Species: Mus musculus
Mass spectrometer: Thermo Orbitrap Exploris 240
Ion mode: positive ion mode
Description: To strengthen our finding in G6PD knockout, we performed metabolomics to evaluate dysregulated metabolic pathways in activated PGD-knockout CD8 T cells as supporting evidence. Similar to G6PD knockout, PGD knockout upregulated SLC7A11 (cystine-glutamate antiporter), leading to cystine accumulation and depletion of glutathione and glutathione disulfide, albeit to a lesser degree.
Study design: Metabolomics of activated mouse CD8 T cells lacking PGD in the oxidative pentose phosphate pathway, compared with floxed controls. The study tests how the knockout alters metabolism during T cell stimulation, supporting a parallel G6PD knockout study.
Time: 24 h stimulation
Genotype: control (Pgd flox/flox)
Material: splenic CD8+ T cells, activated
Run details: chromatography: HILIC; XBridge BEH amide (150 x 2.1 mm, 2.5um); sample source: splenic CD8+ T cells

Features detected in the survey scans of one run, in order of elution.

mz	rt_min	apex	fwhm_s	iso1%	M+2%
836.545	2.78	3.9e5	4	-	-
804.606	2.78	3.2e5	4	-	-
492.259	2.78	2.6e5	8	-	-
352.233	2.78	2.5e5	5	-	-
202.090	2.78	2.2e5	5	-	-
292.212	2.78	1.7e5	5	-	-
678.160	2.78	1.5e5	4	-	-
838.562	2.78	1.3e5	12	-	-
284.185	2.78	1.2e5	5	-	-
160.133	2.78	1.1e5	14	-	-
243.206	2.78	1.0e5	6	-	-
490.244	2.78	7.2e4	4	-	-
198.149	2.78	6.7e4	12	-	-
219.104	2.78	6.6e4	9	-	-
662.573	2.78	5.2e4	6	-	-
306.227	2.78	5.2e4	5	-	-
778.575	2.80	5.2e5	5	48	-
796.544	2.80	4.4e5	4	50	-
788.523	2.80	2.8e5	5	-	-
722.510	2.80	2.3e5	9	37	-
326.196	2.80	2.1e5	5	-	-
738.546	2.80	1.7e5	9	-	-
140.107	2.80	1.6e5	7	-	-
170.154	2.80	8.3e4	8	-	-
229.191	2.80	6.2e4	7	-	-
185.128	2.82	5.0e5	4	-	-
840.571	2.82	2.4e5	4	-	-
159.092	2.82	1.4e5	7	-	-
251.185	2.82	1.2e5	9	-	-
738.509	2.83	3.9e5	6	42	-
300.290	2.83	2.8e5	4	-	-
776.580	2.83	2.6e5	5	-	-
244.191	2.83	1.9e5	7	-	-
353.117	2.83	1.6e5	5	-	-
338.163	2.83	8.7e4	18	-	-
286.310	2.85	6.1e5	5	-	-
880.587	2.85	6.1e5	4	57	-
818.607	2.85	6.0e5	5	49	-
728.525	2.85	5.7e5	5	48	-
910.634	2.85	5.6e5	5	50	-
718.575	2.85	5.3e5	7	47	-
480.345	2.85	5.3e5	5	27	-
178.086	2.85	5.2e5	9	-	-
550.388	2.85	5.0e5	5	-	-
327.337	2.85	5.0e5	4	-	-
716.524	2.85	4.8e5	7	39	-
454.293	2.85	4.8e5	4	-	-
798.566	2.85	4.8e5	4	47	-
508.377	2.85	4.6e5	5	-	-
820.622	2.85	4.4e5	6	48	-
572.372	2.85	4.2e5	5	-	-
790.575	2.85	3.9e5	5	55	-
570.357	2.85	3.8e5	5	-	-
480.309	2.85	3.8e5	4	-	-
702.509	2.85	3.8e5	4	42	-
824.581	2.85	3.6e5	4	54	-
194.081	2.85	3.5e5	8	-	-
546.356	2.85	3.5e5	5	35	-
750.566	2.85	3.4e5	5	52	-
520.341	2.85	3.4e5	5	27	-
227.659	2.85	3.3e5	8	-	-
826.598	2.85	3.3e5	4	54	-
818.571	2.85	3.3e5	7	53	-
740.558	2.85	3.3e5	5	42	-
300.169	2.85	3.3e5	16	-	-
299.306	2.85	3.2e5	4	-	-
912.649	2.85	3.2e5	5	58	-
343.296	2.85	3.0e5	6	-	-
568.341	2.85	3.0e5	5	-	-
675.545	2.85	2.9e5	5	43	-
800.581	2.85	2.9e5	4	49	-
548.372	2.85	2.8e5	5	-	-
914.665	2.85	2.8e5	23	71	-
272.138	2.85	2.8e5	8	-	-
878.571	2.85	2.8e5	5	60	-
846.602	2.85	2.3e5	5	53	-
438.298	2.85	2.3e5	4	-	-
690.508	2.85	2.2e5	6	-	-
371.327	2.85	2.2e5	5	-	-
506.361	2.85	2.1e5	4	-	-
538.387	2.85	2.1e5	5	-	-
162.058	2.85	2.0e5	6	-	-
466.330	2.85	2.0e5	5	-	-
692.560	2.85	1.9e5	7	50	-
502.293	2.85	1.9e5	4	-	-
822.566	2.85	1.8e5	4	-	-
687.217	2.85	1.8e5	4	-	-
600.404	2.85	1.7e5	4	-	-
172.109	2.85	1.6e5	8	-	-
783.526	2.85	1.6e5	7	-	-
828.555	2.85	1.5e5	5	-	-
400.342	2.85	1.5e5	4	-	-
726.509	2.85	1.5e5	4	-	-
676.493	2.85	1.4e5	4	-	-
158.094	2.85	1.4e5	6	-	-
742.574	2.85	1.3e5	4	-	-
848.616	2.85	1.3e5	7	-	-
274.133	2.85	1.2e5	6	-	-
664.529	2.85	1.2e5	6	-	-
816.592	2.85	1.2e5	7	-	-
